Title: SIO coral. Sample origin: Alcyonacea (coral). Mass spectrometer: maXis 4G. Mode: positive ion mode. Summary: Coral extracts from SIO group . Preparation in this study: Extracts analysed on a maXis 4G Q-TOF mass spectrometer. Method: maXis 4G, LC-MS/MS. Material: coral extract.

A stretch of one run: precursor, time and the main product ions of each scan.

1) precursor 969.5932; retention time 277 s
strong (>30%): 659.3809 367.1767 349.1675 331.1549 309.1353 297.1356 291.1242 279.1262
medium (5-30%): 350.1727 247.0844

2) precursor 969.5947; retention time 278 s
strong (>30%): 367.1769 349.1666 331.1571 309.1360 297.1359 247.0834
medium (5-30%): 659.3840 350.1730 291.1283 279.1255

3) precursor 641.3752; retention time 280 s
strong (>30%): 333.2022
medium (5-30%): 334.2036 315.1908 287.1603 278.1478 246.1575 208.1019 207.0988 205.1172
weak (<5%): 316.1920

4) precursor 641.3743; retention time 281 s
strong (>30%): 333.2025 207.0979
medium (5-30%): 334.2059 315.1918 288.1593 287.1600 206.1268
weak (<5%): 247.1300 235.1285 133.0633

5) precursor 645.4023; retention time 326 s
strong (>30%): 335.2172 317.2079 247.1295
medium (5-30%): 645.4020 369.1923 351.1794 336.2186 318.2108 238.1150 207.0972

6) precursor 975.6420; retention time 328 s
strong (>30%): 369.1909 351.1822
medium (5-30%): 628.3991 370.1974 352.1890 333.1717 259.0826 247.0854 241.0711 229.0734

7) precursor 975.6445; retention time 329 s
strong (>30%): 369.1908 351.1841 333.1735 259.0833 247.0841
medium (5-30%): 664.4130 505.2794 395.1724 370.1952 229.0718

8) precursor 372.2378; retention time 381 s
strong (>30%): 319.2507 317.1992 312.2355 275.2027 196.9508 195.1337 173.1404 159.1136 145.0981 131.0862

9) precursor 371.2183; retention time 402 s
strong (>30%): 331.1844 327.1866 309.1653 293.2049 292.1998 275.2002 165.1677 114.0995 107.0517

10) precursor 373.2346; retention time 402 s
strong (>30%): 373.2339
weak (<5%): 331.1877 315.1617

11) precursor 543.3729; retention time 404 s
strong (>30%): 309.1715
medium (5-30%): 330.2193 327.1823 313.1725 311.1773 310.1739 293.1938 292.1676 291.1628 245.1063

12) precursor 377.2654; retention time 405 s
strong (>30%): 377.2646
medium (5-30%): 375.2478
weak (<5%): 335.2177
